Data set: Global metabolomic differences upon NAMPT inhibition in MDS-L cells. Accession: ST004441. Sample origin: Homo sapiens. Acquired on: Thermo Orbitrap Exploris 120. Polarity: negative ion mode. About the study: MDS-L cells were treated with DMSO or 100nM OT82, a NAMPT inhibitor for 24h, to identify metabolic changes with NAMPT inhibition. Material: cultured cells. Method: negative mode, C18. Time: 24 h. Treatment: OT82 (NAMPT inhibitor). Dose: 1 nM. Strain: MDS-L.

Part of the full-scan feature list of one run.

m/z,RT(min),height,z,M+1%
560.894,0.87,3.2e4,-,-
392.938,0.87,2.9e4,-,-
528.913,0.87,2.9e4,-,-
272.958,0.88,1.8e5,-,-
372.927,0.88,1.2e5,-,-
340.945,0.88,9.6e4,-,-
412.920,0.88,6.6e4,-,-
344.932,0.88,6.3e4,-,-
258.942,0.88,6.0e4,-,-
288.932,0.88,5.2e4,-,-
426.935,0.88,5.0e4,-,-
406.917,0.88,4.9e4,-,-
438.923,0.88,4.7e4,-,-
292.940,0.88,4.7e4,-,-
172.958,0.88,4.4e4,-,-
322.968,0.88,4.3e4,-,-
143.035,0.88,4.0e4,-,-
408.933,0.88,3.9e4,-,-
249.985,0.88,3.8e4,-,-
320.914,0.88,3.6e4,-,-
127.051,0.88,3.3e4,-,-
276.909,0.88,3.0e4,-,-
300.953,0.88,2.0e5,-,-
248.939,0.88,1.1e5,-,-
290.924,0.88,1.1e5,-,-
304.940,0.88,1.1e5,-,-
200.955,0.88,1.1e5,-,-
338.930,0.88,7.9e4,-,-
440.915,0.88,7.3e4,-,-
182.989,0.88,6.8e4,-,-
488.920,0.88,4.9e4,-,-
370.935,0.88,4.9e4,-,-
215.033,0.88,4.8e4,-,-
186.939,0.88,4.3e4,-,-
388.901,0.88,3.8e4,-,-
197.022,0.88,3.7e4,-,-
286.916,0.88,3.7e4,-,-
508.902,0.88,3.5e4,-,-
466.918,0.88,3.4e4,-,-
190.955,0.88,1.7e5,-,-
71.014,0.88,6.3e4,-,-
224.934,0.88,6.2e4,-,-
208.935,0.88,5.6e4,-,-
317.977,0.88,4.2e4,-,-
556.908,0.88,3.9e4,-,-
354.904,0.88,3.1e4,-,-
218.950,0.89,1.8e5,-,-
222.937,0.89,1.8e5,-,-
180.067,0.89,1.5e5,-,-
352.945,0.89,8.3e4,-,-
220.945,0.89,6.7e4,-,-
306.898,0.89,4.1e4,-,-
143.035,0.89,3.4e4,-,-
75.009,0.89,1.9e5,-,-
74.025,0.89,1.7e5,-,-
270.942,0.89,8.1e4,-,-
188.046,0.89,5.8e4,-,-
234.924,0.89,5.1e4,-,-
378.922,0.89,4.0e4,-,-
326.901,0.89,4.0e4,-,-
147.019,0.89,3.8e4,-,-
238.067,0.89,3.4e4,-,-
210.918,0.89,3.1e4,-,-
262.929,0.90,7.1e4,-,-
228.932,0.90,4.8e4,-,-
252.083,0.90,4.6e4,-,-
142.949,0.90,4.5e4,-,-
248.914,0.90,4.4e4,-,-
310.935,0.90,4.3e4,-,-
244.898,0.90,4.2e4,-,-
96.922,0.90,3.1e4,-,-
162.960,0.90,9.5e4,-,-
156.965,0.90,5.9e4,-,-
170.080,0.90,5.9e4,-,-
330.917,0.90,5.7e4,-,-
76.959,0.90,5.3e4,-,-
176.984,0.90,5.2e4,-,-
238.911,0.90,4.4e4,-,-
160.936,0.90,3.8e4,-,-
328.901,0.90,3.4e4,-,-
182.923,0.90,3.4e4,-,-
240.947,0.90,3.3e4,-,-
204.913,0.90,3.0e4,-,-
74.962,0.91,1.4e5,-,-
100.986,0.91,1.0e5,-,-
208.921,0.91,9.3e4,-,-
180.926,0.91,7.8e4,-,-
206.929,0.91,4.8e4,-,-
188.939,0.91,3.4e4,-,-
258.913,0.91,5.4e4,-,-
224.895,0.91,2.9e4,-,-
156.925,0.92,3.6e4,-,-
124.040,0.92,9.7e4,-,-
154.928,0.92,9.3e4,-,-
118.952,0.92,5.3e4,-,-
256.927,0.92,4.2e4,-,-
92.928,0.93,2.3e5,-,-
216.928,0.93,3.5e4,-,-
136.962,0.94,3.8e4,-,-
98.967,0.94,3.1e4,-,-
194.906,0.94,2.0e5,-,-
187.010,0.94,5.5e4,-,-
94.925,0.96,1.7e5,-,-
145.027,0.96,3.1e4,-,-
143.035,0.96,3.1e4,-,-
159.894,0.97,3.9e4,-,-
143.035,0.98,3.3e4,-,-
132.923,0.98,3.1e4,-,-
135.895,0.99,5.8e4,-,-
194.906,0.99,2.4e5,-,-
127.040,0.99,3.4e4,-,-
121.030,1.01,1.2e5,-,-
209.046,1.01,5.6e4,-,-
143.035,1.01,3.1e4,-,-
134.895,1.02,4.0e5,-,-
129.056,1.02,2.5e5,1,8
124.040,1.02,7.9e4,-,-
195.906,1.02,3.6e4,-,-
203.023,1.03,3.2e4,-,-
68.014,1.03,1.4e5,-,-
124.040,1.04,7.5e4,-,-
128.961,1.04,3.7e4,-,-
147.959,1.04,1.6e5,-,-
143.035,1.04,3.5e4,-,-
102.957,1.05,1.8e5,-,-
269.013,1.05,3.0e4,-,-
201.026,1.06,2.0e5,1,16
307.112,1.06,1.9e5,1,18
188.972,1.06,9.1e4,-,-
172.994,1.06,4.5e4,-,-
113.024,1.07,7.7e4,-,-
187.010,1.07,1.5e5,-,-
302.963,1.07,5.8e4,-,-
132.923,1.07,3.7e4,-,-
178.051,1.07,3.1e4,-,-
68.014,1.08,1.8e5,-,-
210.931,1.08,3.9e4,-,-
65.015,1.08,5.6e4,-,-
128.961,1.09,3.9e4,-,-
124.040,1.09,8.6e4,-,-
316.979,1.09,5.6e4,-,-
160.893,1.10,4.4e4,-,-
218.006,1.10,3.5e4,-,-
136.892,1.10,1.3e5,-,-
117.929,1.11,1.3e5,1,10
143.035,1.11,3.0e4,-,-
176.970,1.11,6.7e4,-,-
236.971,1.11,3.3e5,-,-
164.072,1.11,3.1e5,-,-
96.960,1.11,1.1e5,-,-
106.041,1.12,6.5e4,-,-
284.991,1.12,4.0e4,-,-
174.992,1.12,7.1e4,-,-
97.041,1.14,7.7e4,-,-
132.923,1.14,4.4e4,-,-
270.975,1.14,3.0e4,-,-
188.972,1.14,1.3e5,-,-
78.959,1.14,1.3e5,-,-
160.977,1.14,4.9e4,-,-
299.006,1.14,4.0e4,-,-
165.075,1.14,3.6e4,-,-
125.036,1.14,3.0e4,-,-
143.035,1.14,2.9e4,-,-
68.014,1.15,1.6e5,-,-
121.030,1.15,1.1e5,-,-
109.041,1.15,7.7e4,-,-
92.025,1.15,4.9e4,-,-
84.009,1.15,3.2e4,-,-
117.929,1.15,1.3e5,-,-
120.032,1.15,1.1e5,-,-
87.009,1.15,7.8e4,-,-
113.024,1.16,7.3e4,-,-
156.895,1.16,3.7e4,-,-
124.040,1.17,7.7e4,-,-
202.987,1.17,3.7e5,-,-
143.035,1.17,3.1e4,-,-
121.030,1.18,1.1e5,-,-
154.928,1.19,3.1e4,-,-
115.051,1.20,1.0e5,-,-
97.041,1.20,8.1e4,-,-
74.025,1.21,1.6e5,-,-
68.014,1.22,1.5e5,-,-
115.051,1.22,1.2e5,-,-
78.959,1.22,1.1e5,-,-
143.035,1.22,3.0e4,-,-
117.929,1.23,1.2e5,-,-
124.040,1.23,8.7e4,-,-
147.959,1.26,1.5e5,-,-
84.991,1.26,1.3e5,-,-
113.024,1.27,8.0e4,-,-
127.040,1.27,3.4e4,-,-
132.924,1.27,4.9e4,-,-
117.929,1.28,1.3e5,-,-
94.925,1.28,8.5e4,-,-
87.009,1.29,8.3e4,-,-
116.035,1.30,6.5e4,-,-
143.035,1.30,3.3e4,-,-
121.030,1.32,1.1e5,-,-
126.905,1.32,8.3e4,-,-
128.961,1.32,4.1e4,-,-
118.016,1.33,3.4e4,-,-
143.035,1.33,3.0e4,-,-
98.025,1.33,2.9e5,-,-
109.041,1.33,7.7e4,-,-
86.025,1.34,1.0e5,-,-
117.019,1.34,7.5e4,-,-
69.009,1.34,7.1e4,-,-
103.004,1.34,7.0e4,-,-
94.981,1.34,8.9e4,-,-
99.020,1.35,5.7e4,-,-
84.991,1.35,1.2e5,-,-
85.004,1.35,7.9e4,-,-
115.051,1.36,1.2e5,-,-
312.823,1.36,1.1e5,-,-
124.040,1.36,8.3e4,-,-
87.009,1.36,7.7e4,-,-
103.004,1.37,7.4e4,-,-
109.041,1.37,6.5e4,-,-
82.030,1.37,4.1e4,-,-
75.009,1.37,2.0e5,-,-
118.016,1.38,3.4e4,-,-
113.036,1.39,7.5e4,-,-
143.035,1.39,3.4e4,-,-
121.030,1.40,1.1e5,-,-
102.020,1.40,3.9e4,-,-
96.960,1.41,1.2e5,-,-
72.009,1.42,7.0e4,-,-
109.041,1.42,5.8e4,-,-
113.024,1.42,6.9e4,1,10
120.032,1.44,1.0e5,-,-
97.041,1.44,6.6e4,-,-
72.993,1.44,4.0e4,-,-
109.041,1.45,5.7e4,-,-
87.009,1.46,9.4e4,-,-
121.030,1.46,1.1e5,-,-
124.040,1.47,7.6e4,-,-
99.006,1.48,1.2e5,-,-
143.035,1.48,3.2e4,-,-
113.024,1.51,7.4e4,-,-
121.030,1.51,1.1e5,-,-
109.041,1.52,5.4e4,-,-
115.040,1.53,7.4e4,-,-
126.905,1.54,7.5e4,-,-
143.035,1.56,3.2e4,-,-
74.025,1.58,1.8e5,-,-
109.041,1.58,6.3e4,-,-
121.030,1.58,1.2e5,-,-
94.925,1.62,8.5e4,-,-
176.970,1.62,7.3e4,-,-
124.040,1.62,9.6e4,-,-
143.916,1.62,3.7e4,-,-
97.041,1.64,6.7e4,-,-
143.035,1.65,3.3e4,-,-
96.960,1.66,7.2e4,-,-
75.009,1.69,1.9e5,-,-
88.004,1.69,3.7e4,-,-
96.009,1.69,3.0e4,-,-
84.991,1.70,1.2e5,-,-
303.961,1.70,5.0e4,-,-
114.020,1.70,4.7e4,-,-
282.084,1.71,4.7e4,-,-
111.020,1.71,4.0e4,-,-
266.089,1.72,2.6e5,-,-
199.007,1.72,5.0e4,-,-
207.942,1.72,6.3e4,-,-
182.046,1.72,4.1e4,-,-
152.978,1.72,3.5e4,-,-
209.004,1.72,3.5e4,-,-
129.056,1.73,2.1e5,-,-
206.944,1.73,6.2e4,-,-
307.112,1.73,5.1e4,-,-
288.948,1.73,4.3e4,-,-
134.047,1.73,2.0e5,-,-
289.945,1.73,3.6e4,-,-
223.020,1.73,3.2e4,-,-
302.066,1.74,1.1e5,-,-
312.095,1.74,1.1e5,-,-
326.111,1.74,6.8e4,-,-
125.036,1.74,3.7e4,-,-
94.030,1.74,3.4e4,-,-
241.083,1.74,4.3e5,1,11
277.060,1.74,3.7e5,1,9
221.958,1.74,2.3e5,1,6
287.089,1.74,1.8e5,-,-
247.119,1.74,1.8e5,-,-
296.100,1.74,1.6e5,-,-
310.116,1.74,1.5e5,-,-
229.108,1.74,1.0e5,-,-
301.104,1.74,9.0e4,-,-
160.939,1.74,7.5e4,-,-
176.950,1.74,7.1e4,-,-
95.025,1.74,6.7e4,-,-
186.114,1.74,4.1e4,-,-
194.989,1.74,3.3e4,-,-
162.934,1.74,3.0e4,-,-
177.968,1.74,2.5e5,-,-
106.041,1.74,9.5e4,-,-
109.041,1.74,9.3e4,-,-
286.071,1.74,9.2e4,-,-
91.030,1.74,4.0e4,-,-
165.019,1.74,3.8e4,-,-
201.113,1.75,1.3e5,-,-
273.098,1.75,1.3e5,-,-
97.041,1.75,7.0e4,-,-
151.043,1.75,6.8e4,-,-
130.965,1.75,6.2e4,-,-
163.040,1.75,4.6e4,-,-
220.960,1.75,2.1e5,1,9
375.166,1.75,1.1e5,-,-
271.070,1.75,9.9e4,-,-
122.025,1.75,8.6e4,-,-
179.035,1.75,4.5e4,-,-
269.013,1.75,3.5e4,-,-
187.010,1.76,3.0e5,1,5
85.030,1.76,1.9e5,-,-
176.970,1.76,9.1e4,-,-
513.155,1.76,5.8e4,-,-
238.913,1.76,4.3e4,-,-
146.963,1.76,3.1e4,-,-
201.026,1.76,3.6e5,1,14
135.045,1.76,1.1e5,-,-
281.103,1.76,3.6e4,-,-
124.040,1.77,1.0e5,-,-
163.953,1.77,6.3e4,-,-
309.102,1.77,4.5e4,-,-
208.940,1.77,3.3e4,-,-
283.082,1.77,3.2e4,-,-
172.994,1.77,1.6e5,1,16
207.012,1.77,1.3e5,-,-
188.011,1.77,4.3e4,-,-
200.129,1.77,4.1e4,-,-
88.040,1.77,3.0e4,-,-
389.182,1.78,2.0e5,-,-
371.059,1.78,8.1e4,-,-
182.010,1.78,6.8e4,-,-
256.155,1.78,6.1e4,-,-
503.213,1.78,5.1e4,-,-
431.192,1.78,4.2e4,-,-
371.135,1.78,4.0e4,-,-
383.135,1.78,3.9e4,-,-
367.140,1.78,3.3e4,-,-
271.166,1.78,2.5e5,1,14
174.955,1.78,1.6e5,-,-
285.182,1.78,1.4e5,-,-
261.138,1.78,8.8e4,-,-
171.048,1.78,8.8e4,-,-
73.030,1.78,8.5e4,-,-
325.129,1.78,5.8e4,-,-
441.177,1.78,4.0e4,-,-
473.203,1.78,3.4e4,-,-
279.124,1.78,3.4e4,-,-
117.056,1.78,3.1e4,-,-
112.040,1.78,2.9e4,-,-
159.103,1.79,3.4e5,-,-
74.007,1.79,2.4e5,-,-
415.095,1.79,2.0e5,-,-
157.087,1.79,1.6e5,-,-
243.124,1.79,1.5e5,-,-
255.124,1.79,1.3e5,-,-
391.050,1.79,1.1e5,-,-
418.069,1.79,8.5e4,-,-
231.124,1.79,8.3e4,-,-
273.171,1.79,7.8e4,-,-
383.171,1.79,7.3e4,-,-
71.014,1.79,7.3e4,-,-
399.202,1.79,7.0e4,-,-
443.192,1.79,5.5e4,-,-
459.187,1.79,4.7e4,-,-
415.161,1.79,4.6e4,-,-
376.125,1.79,4.5e4,-,-
91.004,1.79,3.9e4,-,-
223.098,1.79,3.5e4,-,-
207.066,1.79,3.4e4,-,-
403.197,1.79,2.8e5,1,27
287.150,1.79,2.5e5,-,-
573.176,1.79,1.9e5,1,32
271.155,1.79,1.6e5,-,-
183.103,1.79,1.5e5,-,-
342.088,1.79,6.8e4,-,-
443.229,1.79,6.5e4,-,-
397.187,1.79,6.5e4,-,-
517.229,1.79,5.7e4,-,-
381.155,1.79,5.1e4,-,-
473.239,1.79,5.1e4,-,-
429.177,1.79,5.0e4,-,-
459.224,1.79,5.0e4,-,-
395.171,1.79,4.9e4,-,-
205.087,1.79,4.7e4,-,-
362.146,1.79,4.6e4,-,-
425.182,1.79,4.6e4,-,-
469.208,1.79,4.3e4,-,-
501.234,1.79,4.3e4,-,-
236.977,1.79,4.0e4,-,-
158.061,1.79,3.9e4,-,-
515.213,1.79,3.1e4,-,-
275.150,1.79,1.9e5,-,-
441.213,1.79,6.5e4,-,-
531.245,1.79,6.0e4,-,-
281.139,1.79,5.9e4,-,-
455.192,1.79,4.7e4,-,-
